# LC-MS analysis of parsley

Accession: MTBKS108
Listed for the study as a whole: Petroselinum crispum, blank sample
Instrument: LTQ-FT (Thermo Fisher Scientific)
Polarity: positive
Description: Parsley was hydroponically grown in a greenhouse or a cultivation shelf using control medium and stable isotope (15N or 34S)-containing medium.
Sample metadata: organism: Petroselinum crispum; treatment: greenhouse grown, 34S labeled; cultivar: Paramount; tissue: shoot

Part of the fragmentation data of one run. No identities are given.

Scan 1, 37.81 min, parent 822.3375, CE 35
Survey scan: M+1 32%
805.0113	32
801.4135	100
774.8281	41
762.7184	68
733.4848	32
696.0442	60
690.1073	49
621.4017	44
464.4418	35
449.1857	55
447.4431	60

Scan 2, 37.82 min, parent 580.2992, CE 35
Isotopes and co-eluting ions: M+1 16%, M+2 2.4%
563.3107	2
544.2847	3
527.9781	51
526.8722	59
492.1895	3
366.0974	75
365.0364	100
234.9624	5
191.0493	3

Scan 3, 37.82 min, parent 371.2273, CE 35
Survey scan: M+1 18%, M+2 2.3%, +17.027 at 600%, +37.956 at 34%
353.3123	19
341.2452	2
327.2391	44
317.1685	3
309.1089	5
283.1808	41
265.0802	23
239.1906	4
221.0525	27
209.0628	13
194.9659	6
178.9991	3
177.0710	74
152.8677	2
134.9836	2
133.0720	100

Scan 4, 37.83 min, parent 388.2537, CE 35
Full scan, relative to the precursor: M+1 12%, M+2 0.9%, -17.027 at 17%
372.2425	100
371.4062	18
227.0749	2

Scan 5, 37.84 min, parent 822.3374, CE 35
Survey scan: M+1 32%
805.2781	100
779.4626	11
691.4593	9
578.4128	22
575.4894	16
558.6683	7
513.4818	11
485.2211	10
430.0822	8
378.8849	25

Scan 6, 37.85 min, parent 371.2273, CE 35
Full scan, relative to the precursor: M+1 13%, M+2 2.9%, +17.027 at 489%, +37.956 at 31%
353.2241	16
327.1881	39
309.0660	8
283.1717	38
264.9922	17
239.2372	3
223.2196	2
221.0703	28
209.1646	10
195.1519	3
191.1333	3
177.0299	95
175.0879	4
132.9842	100
131.0710	3

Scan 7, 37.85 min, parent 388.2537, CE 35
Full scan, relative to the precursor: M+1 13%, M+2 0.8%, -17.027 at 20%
372.3020	100
371.3744	20

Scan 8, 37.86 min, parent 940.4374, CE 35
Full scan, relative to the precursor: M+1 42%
810.9597	34
780.6249	19
764.5245	25
747.4855	21
708.4755	31
674.2352	39
543.4321	25
516.2338	100

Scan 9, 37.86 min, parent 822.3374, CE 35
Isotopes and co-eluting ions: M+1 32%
815.2275	30
810.2360	8
807.2198	9
737.4451	10
724.0703	15
660.3842	7
644.2637	16
626.0821	14
623.4882	86
622.7802	100
580.5335	10
561.2181	7
552.1768	6
540.9991	15
521.1748	25
422.1136	35
421.0424	20

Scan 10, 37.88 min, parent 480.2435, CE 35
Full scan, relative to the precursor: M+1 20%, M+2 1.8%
463.2750	9
462.3413	71
444.6844	48
423.3080	29
333.3598	15
319.3057	17
317.8940	27
312.8755	11
308.1523	7
301.2874	13
300.1858	29
294.8812	100
283.0439	17
281.8505	6
279.0980	5
273.0200	20
264.7508	6
258.8888	18
258.1277	25
180.9796	5
169.1112	6
145.9729	55

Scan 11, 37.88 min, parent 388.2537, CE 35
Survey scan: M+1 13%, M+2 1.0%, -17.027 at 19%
372.0566	100

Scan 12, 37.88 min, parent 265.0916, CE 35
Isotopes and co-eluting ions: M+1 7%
250.1449	3
247.2353	100
228.9585	81
216.9658	3
210.9282	6
205.0123	4
200.9412	2
199.2542	7
191.1621	3
190.1122	5
185.1695	2
183.2092	6
175.0664	20
163.0558	9
161.0957	8
156.9470	3
152.0934	2
149.1686	6
147.0312	8
133.1271	4
117.0621	2

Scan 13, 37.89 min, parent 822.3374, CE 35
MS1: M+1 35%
792.0773	4
749.2098	5
662.3346	17
623.1334	100
622.2758	20
592.4307	8
566.4143	11
565.7634	2
544.2788	8
511.4147	5
503.3809	4
463.0847	7
438.2430	9
429.1571	12
422.3023	26

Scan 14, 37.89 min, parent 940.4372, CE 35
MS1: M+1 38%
922.2999	27
895.8923	100
859.6345	63
812.3406	70
778.6007	65
646.2781	76
498.1444	61
387.2198	72

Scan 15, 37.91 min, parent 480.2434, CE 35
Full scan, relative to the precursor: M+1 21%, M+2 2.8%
463.3317	34
462.1406	100
444.8792	35
427.1154	10
423.2753	82
372.9774	10
351.1854	35
332.9390	11
318.1800	21
313.1429	14
300.2637	16
294.7610	100
283.0894	25
282.2092	14
272.9166	25
265.0222	29
258.9804	64
258.2115	19
255.2100	13
227.0776	14
189.8889	14
146.0232	32

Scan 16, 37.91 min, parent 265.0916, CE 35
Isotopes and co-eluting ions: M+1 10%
250.0620	2
248.9921	3
247.1328	100
237.1958	3
234.9440	8
228.9462	71
219.2150	6
216.8845	3
211.0422	2
205.2602	3
199.0955	7
175.0204	10
163.0014	14
160.9755	5
157.1758	8
145.0358	8
133.1348	7
90.9495	3

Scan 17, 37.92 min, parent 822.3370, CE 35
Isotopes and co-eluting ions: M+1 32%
815.0589	4
806.3203	31
743.5947	11
692.0964	5
666.3618	10
662.4203	9
622.9966	100
500.2566	5
455.9729	3
450.9720	2
441.2677	2
422.2800	18
410.2507	2
400.4349	3
323.0963	3
295.8224	4

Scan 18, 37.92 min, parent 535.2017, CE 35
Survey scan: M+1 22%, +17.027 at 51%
526.6710	24
517.1573	44
500.3011	12
499.2607	18
498.0345	9
491.0578	11
482.1860	42
480.9157	13
471.0403	11
427.2056	9
396.1951	10
388.4752	21
373.0800	27
372.0889	14
371.1555	18
366.3954	11
359.0986	27
356.3118	50
355.3469	46
327.2606	10
319.9389	11
287.2022	100

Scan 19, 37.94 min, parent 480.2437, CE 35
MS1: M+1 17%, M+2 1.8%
463.3452	11
462.1945	81
445.0086	15
444.1366	10
436.1678	16
434.4381	6
426.0911	6
423.3283	100
375.0021	5
351.1816	7
322.3697	7
319.3695	6
313.0643	9
300.2180	11
295.1487	25
282.8390	14
274.9286	6
272.9694	6
264.9789	7
255.1156	6
212.0918	6
146.0190	10

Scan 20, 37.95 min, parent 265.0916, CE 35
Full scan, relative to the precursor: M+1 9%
247.0258	100
237.0585	10
229.0473	53
220.0129	3
219.2246	7
209.0770	2
205.2118	5
201.0127	5
198.9920	8
175.0765	13
173.0129	2
163.1122	13
156.9285	10
155.9462	3
148.9976	4
145.0818	12
141.9814	3
133.0727	7
131.0957	3
114.8577	5
108.8482	4

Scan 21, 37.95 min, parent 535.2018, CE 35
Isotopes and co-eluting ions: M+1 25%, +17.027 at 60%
518.9199	14
517.1856	68
507.4062	9
499.2423	13
491.4402	18
487.3178	10
482.1123	38
481.1364	14
463.0208	14
394.0554	13
387.4470	17
373.2031	14
359.3690	13
356.2552	41
355.0516	34
334.2110	17
328.3791	15
309.0730	14
301.3413	9
287.1266	100
267.0287	9
241.0284	13

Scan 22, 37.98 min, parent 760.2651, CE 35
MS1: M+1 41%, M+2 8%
743.5071	46
742.2261	67
733.3234	50
728.3239	25
724.3248	42
678.0698	39
610.5091	25
599.2675	44
595.2114	35
566.2958	34
558.1013	26
477.8327	100
476.8699	35
456.9443	30
434.7560	28
358.3875	23
316.1029	27
288.0066	35
281.9994	39
281.0015	81
277.1736	25
276.1325	27

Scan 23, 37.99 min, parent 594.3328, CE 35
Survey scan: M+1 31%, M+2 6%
415.1208	100
341.2133	12

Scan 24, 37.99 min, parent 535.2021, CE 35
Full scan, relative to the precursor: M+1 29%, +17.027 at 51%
518.0992	10
517.2007	37
499.2995	22
491.4615	18
482.1269	47
481.1285	16
463.9993	18
448.2924	8
439.8528	8
412.3041	9
371.2103	6
370.3773	17
367.2319	7
359.2129	13
356.1043	8
355.4203	14
342.2403	16
341.3670	12
299.1630	8
287.1497	100
269.2999	7
209.0624	8

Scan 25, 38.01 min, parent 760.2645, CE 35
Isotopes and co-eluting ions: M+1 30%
742.0536	47
730.6528	100
710.1313	38
701.3784	53
680.7532	39
655.2133	38
639.2886	33
636.3762	75
627.5820	38
613.1343	36
600.0106	36
598.1772	94
533.1179	41
521.4930	38
498.2563	26
409.2000	84
328.2926	29
294.2036	56
287.9405	58
287.1843	81
282.0908	40
232.1623	28

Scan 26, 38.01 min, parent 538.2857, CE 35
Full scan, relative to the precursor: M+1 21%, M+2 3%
529.2991	27
521.0854	15
520.2257	100
502.3104	23
501.5029	23
495.3770	56
484.9984	16
484.3520	19
449.1282	18
423.2626	18
397.2750	20
388.8022	22
377.2080	63
376.3708	26
370.8607	22
358.0294	25
323.0609	38
227.1296	20
219.0475	16
209.1436	90
191.0792	24
182.9173	24

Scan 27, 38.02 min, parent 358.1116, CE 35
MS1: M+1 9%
343.1211	2
340.9448	2
340.2267	100
321.8888	7
315.2248	2
314.1779	5
313.2683	3
312.3728	5
300.1005	3
298.3009	14
284.6876	3
270.2590	6
268.0738	2
176.1690	3
138.0609	4

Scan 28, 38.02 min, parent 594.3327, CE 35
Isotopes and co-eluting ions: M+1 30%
415.2343	100
341.1411	13

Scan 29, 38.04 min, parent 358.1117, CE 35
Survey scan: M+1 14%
340.9424	3
340.3073	100
330.1129	4
322.2324	2
312.1160	7
298.2761	23
176.2193	2
136.9629	3

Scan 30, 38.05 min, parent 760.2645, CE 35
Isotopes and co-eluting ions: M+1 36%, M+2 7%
743.1634	22
742.1746	88
741.3995	35
725.4703	86
708.0511	51
671.4943	100
634.4172	46
628.4590	33
597.9578	28
597.3320	26
582.2842	22
579.6403	52
564.3437	28
558.1749	50
546.4721	47
494.2208	60
473.1118	36
467.4036	24
371.2216	34
343.2665	73
288.0295	91
287.0082	39
